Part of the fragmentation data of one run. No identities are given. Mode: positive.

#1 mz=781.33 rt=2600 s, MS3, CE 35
No.,ProductMz,Rel. Int.
1,586.90,37
2,634.94,41
3,732.32,44
4,738.86,40
5,742.07,51
6,743.94,50
7,748.28,42
8,763.55,77
9,766.39,90
10,769.51,100

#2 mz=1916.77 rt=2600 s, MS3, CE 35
No.,ProductMz,Rel. Int.
1,1854.19,17
2,1894.07,100
3,1895.81,41
4,1897.60,26
5,1900.77,18
6,1901.85,22
7,1906.44,12
8,1910.92,16
9,1913.24,16
10,1914.94,27

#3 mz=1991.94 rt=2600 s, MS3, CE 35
No.,ProductMz,Rel. Int.
1,1909.70,91
2,1912.17,43
3,1922.89,29
4,1956.24,55
5,1958.69,52
6,1969.55,94
7,1972.31,34
8,1980.00,64
9,1981.91,100
10,1989.04,62

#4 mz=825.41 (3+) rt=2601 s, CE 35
No.,ProductMz,Rel. Int.
1,742.34,12
2,748.42,45
3,775.40,23
4,781.37,83
5,923.28,11
6,1048.10,24
7,1048.70,23
8,1121.93,100
9,1975.25,17
10,1998.91,18

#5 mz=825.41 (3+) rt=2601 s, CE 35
No.,ProductMz,Rel. Int.
1,742.29,9
2,748.18,31
3,775.27,19
4,781.24,70
5,1048.25,43
6,1121.78,100
7,1929.32,17
8,1971.84,9
9,1979.16,28
10,1993.38,25

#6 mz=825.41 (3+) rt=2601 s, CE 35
No.,ProductMz,Rel. Int.
1,742.47,10
2,748.37,37
3,775.50,21
4,781.48,75
5,1048.34,48
6,1049.25,10
7,1121.96,100
8,1122.74,19
9,1965.90,24
10,1987.70,30

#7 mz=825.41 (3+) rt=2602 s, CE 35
No.,ProductMz,Rel. Int.
1,643.65,24
2,748.50,65
3,775.33,23
4,781.08,38
5,781.73,84
6,923.29,23
7,1048.36,61
8,1049.23,21
9,1121.89,100
10,1122.77,47

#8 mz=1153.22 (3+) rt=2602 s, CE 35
No.,ProductMz,Rel. Int.
1,1137.98,15
2,1865.34,61
3,1943.09,18
4,1952.51,43
5,1981.27,35
6,1982.03,27
7,1984.37,15
8,1989.73,25
9,1993.67,100
10,1995.44,20

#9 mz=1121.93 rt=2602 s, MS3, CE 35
No.,ProductMz,Rel. Int.
1,703.39,33
2,866.49,27
3,957.51,42
4,958.17,36
5,991.93,45
6,999.63,44
7,1048.73,49
8,1066.86,50
9,1103.91,100
10,1107.92,51

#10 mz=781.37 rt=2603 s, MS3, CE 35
No.,ProductMz,Rel. Int.
1,465.48,43
2,504.57,59
3,570.03,44
4,635.03,80
5,643.41,63
6,707.54,100
7,742.36,98
8,743.60,71
9,760.36,66
10,765.85,46

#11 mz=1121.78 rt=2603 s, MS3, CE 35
No.,ProductMz,Rel. Int.
1,957.52,46
2,987.44,19
3,992.63,33
4,999.71,32
5,1039.84,24
6,1042.27,19
7,1049.00,17
8,1095.02,28
9,1103.81,100
10,1107.64,31

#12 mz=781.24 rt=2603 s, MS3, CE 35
No.,ProductMz,Rel. Int.
1,530.49,62
2,703.47,51
3,707.52,67
4,709.32,50
5,726.21,51
6,731.76,74
7,732.52,56
8,742.60,100
9,743.96,63
10,769.71,90

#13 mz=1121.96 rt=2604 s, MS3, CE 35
No.,ProductMz,Rel. Int.
1,866.99,52
2,905.11,57
3,957.84,77
4,975.62,44
5,1025.63,59
6,1046.76,45
7,1048.34,100
8,1079.22,56
9,1104.02,91
10,1104.73,87

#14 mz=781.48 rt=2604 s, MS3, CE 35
No.,ProductMz,Rel. Int.
1,587.00,51
2,643.53,65
3,732.90,48
4,738.01,54
5,742.26,95
6,748.32,100
7,763.66,54
8,764.79,49
9,766.56,56
10,772.42,49

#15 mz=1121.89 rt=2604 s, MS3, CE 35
No.,ProductMz,Rel. Int.
1,957.77,22
2,966.05,37
3,1000.08,50
4,1035.26,30
5,1047.81,21
6,1048.70,35
7,1069.34,14
8,1070.86,15
9,1095.31,31
10,1103.88,100

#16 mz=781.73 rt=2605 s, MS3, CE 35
No.,ProductMz,Rel. Int.
1,432.33,30
2,556.58,30
3,587.14,38
4,629.26,41
5,691.78,42
6,699.71,35
7,727.00,41
8,732.69,31
9,743.85,57
10,766.12,100

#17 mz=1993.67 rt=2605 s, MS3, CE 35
No.,ProductMz,Rel. Int.
1,1850.78,19
2,1908.41,64
3,1913.40,30
4,1955.70,84
5,1964.37,16
6,1966.35,47
7,1968.03,30
8,1970.01,79
9,1985.52,85
10,1987.81,100

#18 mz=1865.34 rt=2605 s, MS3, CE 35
No.,ProductMz,Rel. Int.
1,726.00,25
2,1509.01,20
3,1686.97,19
4,1779.83,66
5,1790.14,88
6,1823.29,19
7,1825.14,56
8,1834.97,48
9,1851.31,46
10,1863.62,100

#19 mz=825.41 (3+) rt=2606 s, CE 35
No.,ProductMz,Rel. Int.
1,643.75,13
2,748.33,46
3,775.48,26
4,781.40,72
5,923.18,10
6,1048.34,54
7,1121.96,100
8,1976.63,9
9,1979.70,49
10,1998.25,20

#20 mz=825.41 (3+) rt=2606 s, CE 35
No.,ProductMz,Rel. Int.
1,748.40,57
2,775.52,22
3,781.42,80
4,923.29,15
5,1048.32,57
6,1049.16,17
7,1121.88,100
8,1122.66,24
9,1889.85,14
10,1945.09,14

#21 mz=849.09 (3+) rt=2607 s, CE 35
No.,ProductMz,Rel. Int.
1,771.92,37
2,776.60,10
3,799.00,18
4,804.90,100
5,958.76,17
6,1083.81,52
7,1157.31,85
8,1987.94,10
9,1988.91,23
10,1997.46,32

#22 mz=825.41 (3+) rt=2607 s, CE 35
No.,ProductMz,Rel. Int.
1,742.12,16
2,748.22,39
3,774.91,28
4,781.19,92
5,923.19,20
6,966.73,10
7,1048.21,53
8,1121.73,100
9,1984.71,34
10,1995.04,12

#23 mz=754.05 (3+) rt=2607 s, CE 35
No.,ProductMz,Rel. Int.
1,693.38,65
2,699.46,35
3,922.97,40
4,957.72,43
5,966.86,100
6,1048.14,77
7,1048.78,85
8,1954.66,34
9,1989.87,51
10,1996.03,30

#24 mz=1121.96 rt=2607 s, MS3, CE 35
No.,ProductMz,Rel. Int.
1,560.49,52
2,957.58,63
3,1000.05,46
4,1000.97,73
5,1048.67,100
6,1064.93,45
7,1094.60,38
8,1104.06,67
9,1104.69,43
10,1107.49,42

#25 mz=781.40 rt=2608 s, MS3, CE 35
No.,ProductMz,Rel. Int.
1,620.86,54
2,707.52,28
3,721.47,30
4,732.49,44
5,742.62,40
6,743.53,31
7,750.89,31
8,760.25,33
9,766.28,100
10,769.51,56

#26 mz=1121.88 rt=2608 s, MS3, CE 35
No.,ProductMz,Rel. Int.
1,560.47,25
2,957.64,33
3,992.46,21
4,997.02,33
5,1005.36,22
6,1031.33,33
7,1065.26,26
8,1077.93,42
9,1103.82,100
10,1104.85,90

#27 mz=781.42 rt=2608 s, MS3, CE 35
No.,ProductMz,Rel. Int.
1,530.30,39
2,569.56,35
3,577.67,42
4,643.41,40
5,709.84,47
6,710.96,47
7,738.57,41
8,748.27,100
9,751.57,36
10,768.99,35

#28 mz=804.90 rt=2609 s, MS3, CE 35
No.,ProductMz,Rel. Int.
1,614.02,32
2,622.45,39
3,664.98,23
4,679.07,23
5,720.29,21
6,731.99,100
7,766.17,27
8,767.40,29
9,771.95,52
10,775.34,23

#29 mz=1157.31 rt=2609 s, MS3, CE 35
No.,ProductMz,Rel. Int.
1,1037.20,12
2,1039.36,21
3,1048.09,100
4,1048.72,26
5,1084.45,10
6,1093.13,13
7,1100.96,9
8,1139.06,10
9,1140.10,12
10,1143.57,10

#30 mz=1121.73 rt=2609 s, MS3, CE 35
No.,ProductMz,Rel. Int.
1,913.53,23
2,925.41,22
3,949.67,20
4,951.44,49
5,1048.35,36
6,1057.51,30
7,1065.87,23
8,1070.64,46
9,1104.06,100
10,1107.68,25

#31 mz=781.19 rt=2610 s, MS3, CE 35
No.,ProductMz,Rel. Int.
1,422.56,57
2,498.42,54
3,634.77,68
4,643.40,100
5,659.80,35
6,694.01,40
7,713.50,45
8,752.36,94
9,766.57,77
10,769.58,41

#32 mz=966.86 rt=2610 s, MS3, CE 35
No.,ProductMz,Rel. Int.
1,661.03,35
2,697.86,39
3,716.49,46
4,882.74,29
5,887.90,36
6,891.14,56
7,894.57,43
8,903.09,48
9,938.36,34
10,949.00,100

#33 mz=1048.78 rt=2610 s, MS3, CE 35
No.,ProductMz,Rel. Int.
1,560.59,39
2,893.55,43
3,932.58,69
4,974.76,54
5,982.66,52
6,991.16,36
7,992.71,40
8,1025.61,88
9,1030.67,100
10,1034.65,38

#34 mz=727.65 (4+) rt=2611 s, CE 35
No.,ProductMz,Rel. Int.
1,508.32,8
2,607.30,13
3,670.37,82
4,762.06,100
5,795.01,55
6,828.14,11
7,893.47,5
8,1957.60,6
9,1973.46,6
10,1987.61,16

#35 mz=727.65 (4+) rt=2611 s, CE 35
No.,ProductMz,Rel. Int.
1,508.24,8
2,607.28,12
3,670.45,84
4,762.13,100
5,795.11,54
6,828.05,13
7,893.63,10
8,1973.35,7
9,1975.42,7
10,1999.57,11

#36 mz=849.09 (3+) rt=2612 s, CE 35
No.,ProductMz,Rel. Int.
1,678.98,8
2,771.89,35
3,776.65,15
4,804.90,100
5,958.76,14
6,1083.53,30
7,1084.18,18
8,1157.31,83
9,1984.07,13
10,1990.07,9

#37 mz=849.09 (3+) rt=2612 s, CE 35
No.,ProductMz,Rel. Int.
1,678.80,7
2,771.70,46
3,776.40,13
4,798.87,14
5,804.81,100
6,958.61,13
7,1083.57,53
8,1157.14,61
9,1969.69,29
10,1994.87,6

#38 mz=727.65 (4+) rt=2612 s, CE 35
No.,ProductMz,Rel. Int.
1,508.27,13
2,607.34,19
3,670.23,100
4,761.93,100
5,794.93,77
6,827.75,13
7,851.19,8
8,893.34,11
9,1988.57,12
10,1998.49,21

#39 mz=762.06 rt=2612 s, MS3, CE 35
No.,ProductMz,Rel. Int.
1,517.35,26
2,583.38,39
3,598.58,38
4,604.90,36
5,612.84,23
6,647.89,31
7,688.67,29
8,729.61,100
9,738.48,39
10,750.01,30

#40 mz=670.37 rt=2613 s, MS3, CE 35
No.,ProductMz,Rel. Int.
1,242.11,12
2,296.17,25
3,395.13,36
4,455.44,9
5,492.50,11
6,567.83,100
7,568.54,19
8,604.77,31
9,610.73,11
10,648.23,16

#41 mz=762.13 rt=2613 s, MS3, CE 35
No.,ProductMz,Rel. Int.
1,454.54,20
2,583.46,45
3,623.45,19
4,646.44,24
5,719.14,25
6,719.90,21
7,729.68,100
8,737.99,25
9,746.75,65
10,750.23,26

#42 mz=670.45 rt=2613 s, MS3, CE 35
No.,ProductMz,Rel. Int.
1,295.42,9
2,296.36,7
3,367.15,8
4,395.20,22
5,492.22,6
6,568.01,100
7,583.53,22
8,604.92,34
9,610.50,6
10,648.22,15

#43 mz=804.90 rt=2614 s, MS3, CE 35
No.,ProductMz,Rel. Int.
1,699.04,11
2,710.97,11
3,713.61,10
4,732.32,100
5,742.16,12
6,743.09,9
7,755.90,9
8,766.34,10
9,771.88,30
10,793.03,10

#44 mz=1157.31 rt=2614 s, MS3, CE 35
No.,ProductMz,Rel. Int.
1,938.56,16
2,957.61,11
3,1021.47,12
4,1028.09,15
5,1039.23,35
6,1047.98,100
7,1048.70,36
8,1049.48,13
9,1138.85,12
10,1139.68,21

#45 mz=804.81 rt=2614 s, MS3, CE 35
No.,ProductMz,Rel. Int.
1,325.34,16
2,523.42,15
3,556.91,16
4,625.95,13
5,678.88,16
6,716.57,24
7,726.37,19
8,732.17,100
9,755.79,59
10,771.67,64

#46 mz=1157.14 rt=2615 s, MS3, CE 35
No.,ProductMz,Rel. Int.
1,728.87,13
2,884.25,10
3,903.62,15
4,957.28,13
5,977.71,10
6,1008.09,14
7,1031.97,10
8,1039.42,18
9,1048.16,100
10,1139.54,10

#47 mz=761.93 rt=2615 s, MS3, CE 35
No.,ProductMz,Rel. Int.
1,342.03,21
2,501.53,16
3,545.15,17
4,583.61,35
5,642.23,17
6,646.54,41
7,648.14,18
8,729.63,100
9,738.34,16
10,746.63,38

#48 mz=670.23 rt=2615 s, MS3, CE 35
No.,ProductMz,Rel. Int.
1,295.41,11
2,296.22,25
3,367.23,9
4,394.99,13
5,567.85,100
6,583.41,15
7,584.47,9
8,604.59,35
9,610.70,17
10,648.55,8

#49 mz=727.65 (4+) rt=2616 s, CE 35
No.,ProductMz,Rel. Int.
1,508.32,9
2,607.27,14
3,670.34,94
4,762.03,100
5,795.01,61
6,828.07,15
7,851.28,4
8,893.47,8
9,1930.72,6
10,1959.71,5

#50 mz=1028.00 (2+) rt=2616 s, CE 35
No.,ProductMz,Rel. Int.
1,676.53,67
2,791.21,68
3,862.70,35
4,904.29,40
5,1004.59,56
6,1151.69,61
7,1152.78,38
8,1942.86,46
9,1979.93,100
10,1999.40,60

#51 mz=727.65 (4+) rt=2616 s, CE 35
No.,ProductMz,Rel. Int.
1,508.25,10
2,607.26,10
3,670.43,100
4,762.12,95
5,795.06,59
6,828.00,21
7,893.60,8
8,1959.13,45

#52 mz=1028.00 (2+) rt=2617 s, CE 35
No.,ProductMz,Rel. Int.
1,676.49,68
2,791.26,99
3,818.57,34
4,853.94,41
5,862.71,47
6,904.28,61
7,1004.64,66
8,1151.71,100
9,1983.56,34
10,1995.76,36

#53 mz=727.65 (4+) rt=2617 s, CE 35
No.,ProductMz,Rel. Int.
1,508.33,13
2,607.22,13
3,670.24,84
4,671.01,6
5,761.97,100
6,794.96,60
7,827.93,25
8,851.09,5
9,893.30,9
10,1996.18,9

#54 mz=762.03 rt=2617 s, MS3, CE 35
No.,ProductMz,Rel. Int.
1,545.06,19
2,583.39,52
3,623.02,26
4,646.47,21
5,680.87,18
6,719.34,17
7,729.63,100
8,738.41,35
9,746.92,21
10,750.31,22

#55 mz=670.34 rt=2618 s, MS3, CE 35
No.,ProductMz,Rel. Int.
1,296.13,7
2,395.28,4
3,411.04,10
4,567.90,100
5,571.81,11
6,598.44,6
7,604.68,6

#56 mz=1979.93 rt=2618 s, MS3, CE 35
No.,ProductMz,Rel. Int.
1,1810.75,5
2,1905.36,12
3,1912.62,4
4,1929.92,4
5,1940.34,3
6,1958.45,3
7,1971.32,4
8,1975.20,100
9,1977.20,8

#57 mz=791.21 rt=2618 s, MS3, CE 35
No.,ProductMz,Rel. Int.
1,316.43,16
2,570.85,21
3,571.57,16
4,662.39,16
5,663.34,15
6,680.09,35
7,715.51,13
8,720.37,30
9,773.30,100
10,774.28,26

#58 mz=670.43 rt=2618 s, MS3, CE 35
No.,ProductMz,Rel. Int.
1,295.11,17
2,296.10,18
3,354.45,13
4,368.92,26
5,395.32,57
6,492.51,19
7,567.97,100
8,583.46,24
9,605.11,42
10,623.17,36

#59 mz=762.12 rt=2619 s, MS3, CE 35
No.,ProductMz,Rel. Int.
1,244.28,51
2,455.39,68
3,472.20,56
4,583.40,49
5,623.17,60
6,646.36,36
7,729.73,100
8,730.42,44
9,738.31,48
10,746.51,46

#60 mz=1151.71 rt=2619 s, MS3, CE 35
No.,ProductMz,Rel. Int.
1,690.59,5
2,800.93,6
3,818.59,12
4,960.36,4
5,1005.38,6
6,1023.62,100
7,1133.64,13
8,1134.81,9

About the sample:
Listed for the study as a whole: food metagenome, blank sample
MS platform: LTQ-FT (Thermo Fisher Scientific)
Sample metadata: food: Pork hum; organism: food metagenome
Project: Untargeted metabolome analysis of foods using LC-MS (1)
